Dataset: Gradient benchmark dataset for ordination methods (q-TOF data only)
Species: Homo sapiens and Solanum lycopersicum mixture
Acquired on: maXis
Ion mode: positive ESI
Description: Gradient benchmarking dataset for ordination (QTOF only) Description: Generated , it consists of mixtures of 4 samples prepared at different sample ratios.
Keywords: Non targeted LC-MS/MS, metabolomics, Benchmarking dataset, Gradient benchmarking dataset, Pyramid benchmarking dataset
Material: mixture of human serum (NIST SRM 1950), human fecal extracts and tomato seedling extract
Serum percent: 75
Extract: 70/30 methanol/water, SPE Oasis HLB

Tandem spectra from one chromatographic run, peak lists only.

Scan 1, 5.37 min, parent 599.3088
20-100%: 155.009, 339.289 | 5-20%: 98.982, 173.019, 265.251, 340.291, 341.289 | 0-5%: 247.243, 337.205, 339.212

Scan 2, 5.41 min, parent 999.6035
20-100%: 187.146, 201.163, 235.132, 391.301, 419.292, 435.288, 437.304, 438.309, 455.315, 481.297

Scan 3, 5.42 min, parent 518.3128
20-100%: 146.981, 184.073, 313.274, 459.247 | 5-20%: 104.106, 125.000, 257.248, 314.277, 460.252 | 0-5%: 86.095

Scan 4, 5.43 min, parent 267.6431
20-100%: 118.920, 124.997, 136.934, 154.940, 172.952, 180.956, 184.072, 190.959, 198.965, 216.978

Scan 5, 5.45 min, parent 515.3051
20-100%: 146.980, 313.272, 459.248 | 5-20%: 104.105, 181.024, 184.072, 216.978, 239.236, 240.099, 257.248

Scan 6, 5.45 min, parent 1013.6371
20-100%: 184.072, 459.248, 518.322, 519.325 | 5-20%: 104.105, 146.981, 313.274, 460.252, 496.339, 520.340

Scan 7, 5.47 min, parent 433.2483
20-100%: 109.064, 121.038, 121.101, 123.117, 129.018, 165.087, 210.966, 221.116, 255.204, 331.217

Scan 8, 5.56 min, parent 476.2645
20-100%: 165.090, 313.271, 433.234, 434.239 | 5-20%: 166.091, 195.002, 205.129, 314.273, 415.218, 449.200

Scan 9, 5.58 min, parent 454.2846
20-100%: 282.279, 313.273 | 5-20%: 314.277 | 0-5%: 155.010, 239.237, 283.282

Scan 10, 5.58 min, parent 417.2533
20-100%: 107.087, 113.057, 185.010, 213.953, 226.937, 230.932, 269.987, 296.161, 315.232, 357.238

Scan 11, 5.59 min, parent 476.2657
20-100%: 165.088, 195.000, 313.272, 433.234 | 5-20%: 120.964, 137.095, 307.156, 315.278, 415.224, 434.231

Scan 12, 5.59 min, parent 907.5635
20-100%: 313.272, 314.276, 436.284, 454.289 | 5-20%: 184.072, 198.063, 208.061, 282.281, 393.239, 455.296

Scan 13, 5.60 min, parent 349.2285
20-100%: 98.975, 102.967, 117.989, 305.181, 307.155 | 5-20%: 95.083, 120.974, 306.178, 308.152, 323.192

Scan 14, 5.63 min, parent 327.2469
20-100%: 77.036, 81.066, 91.052, 93.069, 95.084, 105.067, 107.084, 109.100, 121.100, 267.162

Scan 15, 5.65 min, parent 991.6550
20-100%: 496.339, 497.342 | 5-20%: 104.105, 184.073, 478.328 | 0-5%: 498.345

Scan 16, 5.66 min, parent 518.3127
20-100%: 104.105, 313.272, 459.247, 460.251 | 5-20%: 146.980 | 0-5%: 184.072, 314.276, 461.252, 478.327

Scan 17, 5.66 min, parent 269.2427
20-100%: 104.105, 112.989, 124.999, 136.930, 162.944, 172.952, 184.072, 190.961, 198.969, 216.980

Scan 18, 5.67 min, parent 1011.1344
20-100%: 104.105, 459.248, 518.321 | 5-20%: 460.251, 496.340, 510.356, 515.315, 519.324 | 0-5%: 762.980, 763.483

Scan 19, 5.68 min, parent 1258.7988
20-100%: 104.106, 496.341, 510.354, 518.320, 1010.650, 1011.147 | 5-20%: 459.248, 762.981, 1011.655, 1013.650

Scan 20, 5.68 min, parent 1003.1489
20-100%: 104.105, 184.072, 459.249, 496.339, 497.344, 518.322, 519.323 | 5-20%: 478.334, 498.344, 991.677

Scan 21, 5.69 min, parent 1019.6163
20-100%: 104.105, 184.072, 496.339, 497.343 | 5-20%: 459.248, 478.327, 518.321, 519.326, 520.334, 653.358

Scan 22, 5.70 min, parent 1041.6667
20-100%: 104.105, 184.072, 496.338, 497.341, 546.355, 547.357 | 5-20%: 459.248, 478.327, 518.320 | 0-5%: 548.360

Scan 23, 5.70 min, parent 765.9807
20-100%: 104.105, 184.071, 459.250, 496.338, 518.322 | 5-20%: 105.110, 313.272, 460.254, 478.327, 519.324

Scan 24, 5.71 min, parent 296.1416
20-100%: 104.106, 184.071, 188.924, 196.931, 214.940, 237.994, 256.004, 272.991, 274.011 | 5-20%: 240.956

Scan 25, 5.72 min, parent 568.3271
20-100%: 104.105, 146.981, 184.071, 509.262, 510.266 | 5-20%: 86.094, 363.288, 568.336 | 0-5%: 385.274, 511.260

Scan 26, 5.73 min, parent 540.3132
20-100%: 104.106, 184.073 | 5-20%: 140.066, 240.094, 264.060, 313.272, 345.209, 478.331, 499.213, 528.346

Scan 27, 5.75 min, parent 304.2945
20-100%: 91.052, 212.237 | 5-20%: 106.065, 107.088, 149.132, 213.241, 226.019

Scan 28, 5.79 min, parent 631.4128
20-100%: 317.179, 335.189, 353.200 | 5-20%: 184.077, 318.182, 336.193, 354.206 | 0-5%: 337.178, 343.224

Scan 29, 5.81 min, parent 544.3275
20-100%: 184.072, 339.288 | 5-20%: 104.105, 124.997, 146.980, 485.265 | 0-5%: 86.096, 185.075, 528.350

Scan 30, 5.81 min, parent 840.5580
20-100%: 146.981, 339.293, 485.263, 486.267, 544.339, 545.339 | 5-20%: 104.106, 184.071, 340.292, 546.342

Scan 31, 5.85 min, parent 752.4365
20-100%: 162.021, 165.091, 179.047, 233.059, 308.091, 309.091 | 5-20%: 130.051, 245.060, 310.092, 427.355

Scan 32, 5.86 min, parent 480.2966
20-100%: 165.090, 339.290 | 5-20%: 98.980, 104.104, 166.091, 177.161, 184.069, 205.121, 308.300, 340.293

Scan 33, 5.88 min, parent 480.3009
20-100%: 165.090, 339.289, 340.293 | 5-20%: 98.981, 109.100, 137.098, 166.093, 308.293, 309.290 | 0-5%: 184.073

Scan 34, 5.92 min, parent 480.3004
20-100%: 308.295, 339.288, 340.292 | 5-20%: 165.090 | 0-5%: 149.131, 155.009, 265.250, 309.299, 341.292

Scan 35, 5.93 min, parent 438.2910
20-100%: 266.283, 284.296 | 5-20%: 267.286, 268.288, 364.256, 420.284 | 0-5%: 155.007

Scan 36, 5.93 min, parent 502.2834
20-100%: 195.003, 339.288, 441.233, 459.246 | 5-20%: 120.965, 337.273, 379.285, 460.248, 475.217, 500.336

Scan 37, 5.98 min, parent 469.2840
20-100%: 98.983, 155.009 | 5-20%: 156.015, 173.019, 184.070, 327.284, 449.282 | 0-5%: 147.112, 190.127, 196.056

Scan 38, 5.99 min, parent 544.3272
20-100%: 104.106, 146.981, 184.073, 485.263, 486.266 | 5-20%: 339.289, 340.290 | 0-5%: 487.269, 504.346

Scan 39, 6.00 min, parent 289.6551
20-100%: 104.105, 124.999, 184.074, 188.923, 214.937, 231.926, 237.992, 252.955, 256.003, 272.988

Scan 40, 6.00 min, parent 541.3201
20-100%: 104.105, 485.262 | 5-20%: 146.981, 184.073, 339.288, 475.213, 486.266, 504.345 | 0-5%: 144.079, 441.236

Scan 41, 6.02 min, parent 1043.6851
20-100%: 184.072, 522.355, 523.358 | 5-20%: 104.105, 504.345 | 0-5%: 524.361

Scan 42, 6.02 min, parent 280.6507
20-100%: 104.105, 112.990, 124.998, 136.929, 162.946, 172.952, 184.072, 190.963, 198.968, 216.977

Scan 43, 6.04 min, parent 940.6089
20-100%: 104.105, 485.263, 544.336, 545.338 | 5-20%: 486.265, 522.352 | 0-5%: 184.073, 487.267, 546.341

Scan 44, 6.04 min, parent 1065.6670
20-100%: 104.105, 485.264, 544.337, 545.339 | 5-20%: 184.073, 486.265, 522.357, 546.344

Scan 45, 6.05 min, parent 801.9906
20-100%: 104.106, 184.073, 485.262, 504.342 | 5-20%: 105.106, 419.277, 502.327, 522.351, 542.343, 544.341

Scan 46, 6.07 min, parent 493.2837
20-100%: 184.073 | 5-20%: 86.097, 104.106, 125.000, 155.009, 156.046, 165.088, 258.111, 339.288, 340.293

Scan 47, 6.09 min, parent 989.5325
20-100%: 184.073, 419.277, 522.352, 593.260, 594.271 | 5-20%: 104.104, 420.279, 421.300, 443.243, 595.280

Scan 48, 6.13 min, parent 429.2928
20-100%: 95.084, 173.094, 185.131, 229.158, 267.175, 285.185, 297.220, 315.231, 393.276, 411.291

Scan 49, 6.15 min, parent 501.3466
20-100%: 501.352 | 5-20%: 184.074, 340.300, 499.369 | 0-5%: 98.977, 115.005, 201.086, 239.094, 327.283, 415.305

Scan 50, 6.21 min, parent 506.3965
20-100%: 104.106, 184.072, 506.404 | 5-20%: 105.108, 132.084, 132.100, 133.110, 140.066, 211.140, 258.108

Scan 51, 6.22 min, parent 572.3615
20-100%: 184.073 | 5-20%: 104.104, 185.074, 572.369 | 0-5%: 124.999, 554.360

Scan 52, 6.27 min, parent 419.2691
20-100%: 417.261, 419.275 | 5-20%: 137.058, 237.112, 333.179, 337.207, 351.176, 357.238, 358.245, 360.259

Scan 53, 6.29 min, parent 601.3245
20-100%: 341.305, 342.307 | 5-20%: 155.008 | 0-5%: 98.983, 173.020, 261.025, 267.268, 335.072, 337.206, 343.298

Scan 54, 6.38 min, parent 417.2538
20-100%: 137.057, 215.182, 293.183, 315.227, 316.229, 339.234, 356.325, 357.245, 370.314, 387.334

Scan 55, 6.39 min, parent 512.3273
20-100%: 104.103, 135.114, 149.132, 177.127, 184.072, 236.091, 341.287 | 5-20%: 136.035, 494.328, 512.332

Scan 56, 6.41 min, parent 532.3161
20-100%: 242.116, 354.243, 372.253, 373.258 | 5-20%: 135.115, 216.140, 260.125, 261.133, 355.242, 374.261

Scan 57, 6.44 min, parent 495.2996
20-100%: 98.983, 155.009, 184.072 | 5-20%: 97.100, 156.011, 173.021, 174.023, 185.070, 229.051, 454.385

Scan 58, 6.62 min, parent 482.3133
20-100%: 155.009, 285.281, 341.303, 342.314 | 5-20%: 98.981, 109.102, 173.132, 203.179, 215.180, 310.311

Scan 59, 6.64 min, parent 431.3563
20-100%: 136.113, 148.112, 161.132, 192.102, 255.209, 273.221, 304.299, 368.335, 370.345, 414.332

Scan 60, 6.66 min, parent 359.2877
20-100%: 95.083, 107.084, 109.100, 121.100, 133.100, 135.115, 147.116, 149.131, 163.147, 177.127

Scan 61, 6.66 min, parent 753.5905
20-100%: 359.294, 360.297 | 5-20%: 149.131, 163.148, 177.163, 195.137, 249.184, 263.201, 323.273, 341.283

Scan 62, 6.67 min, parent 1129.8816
20-100%: 359.294, 360.297 | 5-20%: 323.272, 341.284 | 0-5%: 149.131, 177.163, 195.137, 209.153, 249.184, 342.287

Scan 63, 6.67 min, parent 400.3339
20-100%: 85.027, 95.085, 109.100, 121.099, 135.114, 149.132, 195.138, 323.273, 359.293, 400.340

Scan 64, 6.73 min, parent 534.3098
20-100%: 184.072, 534.318 | 5-20%: 104.105, 516.304 | 0-5%: 149.020, 161.033, 165.089, 177.129, 199.031, 240.103

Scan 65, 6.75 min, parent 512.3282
20-100%: 135.116, 149.132, 154.049, 163.147, 177.127, 236.092, 323.273, 341.284, 494.326, 495.329

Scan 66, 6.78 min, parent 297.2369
20-100%: 95.084, 105.068, 107.083, 109.100, 119.084, 121.101, 145.099, 147.116, 165.125 | 5-20%: 131.085

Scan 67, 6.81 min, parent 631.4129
20-100%: 335.188, 353.199, 354.203 | 5-20%: 253.110, 269.104, 271.120, 319.223, 336.189, 371.209 | 0-5%: 251.091

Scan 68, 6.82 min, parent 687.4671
20-100%: 319.226, 391.245, 392.250 | 5-20%: 320.229, 331.221, 353.162, 353.195 | 0-5%: 184.073, 332.223

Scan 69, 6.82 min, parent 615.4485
20-100%: 319.224, 320.227 | 5-20%: 253.107, 335.186, 353.204, 354.200 | 0-5%: 184.074, 271.119, 319.152

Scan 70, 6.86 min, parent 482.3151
20-100%: 341.304, 342.306 | 5-20%: 155.007, 173.136, 187.148, 215.181, 233.153, 247.168, 310.311 | 0-5%: 98.983

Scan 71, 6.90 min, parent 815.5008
20-100%: 815.510 | 0-5%: 134.084, 261.150, 271.983, 347.192, 353.195, 391.248, 408.208, 409.201, 487.377

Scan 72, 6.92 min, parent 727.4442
20-100%: 184.073, 212.022, 219.014, 357.224, 391.242, 429.309, 449.246, 709.432

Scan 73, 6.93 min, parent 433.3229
20-100%: 255.210, 256.215, 273.219 | 5-20%: 147.116, 161.131, 162.136, 173.130, 274.224, 415.319 | 0-5%: 357.274

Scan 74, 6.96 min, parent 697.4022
20-100%: 361.272, 697.413 | 0-5%: 248.211, 357.231, 357.276, 359.255, 362.270, 449.246, 450.262, 639.409

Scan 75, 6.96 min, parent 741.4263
20-100%: 255.087, 291.159, 431.250, 455.313, 683.428, 738.483

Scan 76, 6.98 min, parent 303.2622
20-100%: 104.107, 145.099, 147.116, 184.072, 216.973, 228.984 | 5-20%: 112.988, 119.083, 131.001, 190.963

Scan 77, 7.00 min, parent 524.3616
20-100%: 184.072 | 5-20%: 104.105, 185.076 | 0-5%: 124.998, 341.304, 506.360

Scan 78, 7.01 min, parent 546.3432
20-100%: 104.105, 146.980, 341.304, 487.279, 488.282 | 5-20%: 342.308, 546.351 | 0-5%: 184.074, 489.288, 506.359

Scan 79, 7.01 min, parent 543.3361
20-100%: 104.106, 341.304, 487.278 | 5-20%: 146.981, 506.359 | 0-5%: 86.096, 184.073, 443.255, 477.229, 488.284

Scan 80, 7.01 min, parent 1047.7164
20-100%: 184.073, 524.370, 525.374 | 5-20%: 104.105, 506.359 | 0-5%: 526.375

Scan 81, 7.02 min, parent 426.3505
20-100%: 85.027, 144.101, 324.325 | 5-20%: 97.100, 135.115, 149.129, 184.070, 247.243, 297.200, 367.278

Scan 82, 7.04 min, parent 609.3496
20-100%: 104.105, 184.072, 279.122, 331.216, 506.358, 551.356, 552.357 | 5-20%: 240.095, 268.003, 269.001

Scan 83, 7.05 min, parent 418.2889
20-100%: 136.038, 152.034, 154.049, 222.074, 232.093, 246.109, 278.136, 293.134, 339.223, 418.294

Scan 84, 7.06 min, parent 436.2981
20-100%: 136.037, 152.033, 154.049, 204.064, 218.080, 400.284, 418.294, 419.294 | 5-20%: 236.091, 250.105

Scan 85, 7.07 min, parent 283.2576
20-100%: 93.069, 95.084, 97.063, 97.098, 107.084, 109.100, 111.080, 121.099, 135.115, 149.131

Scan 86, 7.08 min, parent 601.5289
20-100%: 247.241, 265.252, 283.262 | 5-20%: 135.115, 139.110, 149.131, 153.127, 163.147, 177.163, 266.255

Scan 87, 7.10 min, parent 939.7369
20-100%: 357.230, 639.486, 640.490 | 5-20%: 339.219, 358.234, 375.241, 641.492

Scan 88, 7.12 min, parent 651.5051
20-100%: 351.250 | 5-20%: 323.255, 352.253

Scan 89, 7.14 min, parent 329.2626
20-100%: 93.068, 95.084, 107.084, 109.099, 121.100, 135.115 | 5-20%: 81.066, 91.053, 123.115, 149.131

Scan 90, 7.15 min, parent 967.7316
20-100%: 357.231, 639.487, 667.481, 668.484 | 5-20%: 339.219, 358.234, 375.242, 640.490, 669.486

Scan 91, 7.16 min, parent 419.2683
20-100%: 136.042, 137.059, 154.053, 295.154, 317.247, 321.209, 339.223, 341.249, 357.229, 359.258

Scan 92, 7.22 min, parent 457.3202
20-100%: 165.089, 166.091, 167.031, 175.148, 200.972, 295.197, 321.272, 322.230, 339.226, 455.323

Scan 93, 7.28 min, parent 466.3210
20-100%: 294.316, 295.318 | 5-20%: 165.087, 312.324, 392.294, 463.301, 464.297, 466.320 | 0-5%: 447.320

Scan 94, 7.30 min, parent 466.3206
20-100%: 294.315, 295.318, 312.326 | 5-20%: 155.011, 313.326, 392.292, 466.327 | 0-5%: 463.301

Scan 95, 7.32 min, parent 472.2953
20-100%: 178.050, 196.059 | 5-20%: 119.086, 134.060, 160.039, 161.042, 179.053, 220.063, 354.244, 372.254

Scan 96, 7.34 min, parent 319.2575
20-100%: 95.047, 113.058, 165.091 | 5-20%: 93.068, 105.068, 107.084, 114.061, 117.068, 131.084, 139.073

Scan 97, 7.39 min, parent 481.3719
20-100%: 144.080, 203.118 | 5-20%: 145.081, 156.079, 165.089, 174.093 | 0-5%: 132.074, 155.058, 321.278, 350.308

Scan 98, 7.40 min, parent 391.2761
20-100%: 137.058, 165.091, 177.091 | 5-20%: 137.033, 138.064, 163.074, 178.091, 191.106 | 0-5%: 109.063, 137.094

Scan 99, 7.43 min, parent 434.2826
20-100%: 136.038, 154.049 | 5-20%: 91.051, 108.043, 123.113, 141.127, 199.109, 245.229, 253.254, 416.282

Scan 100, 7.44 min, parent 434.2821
20-100%: 136.038, 154.049 | 5-20%: 95.081, 108.042, 123.115, 137.043, 141.125, 245.224, 253.252, 416.280
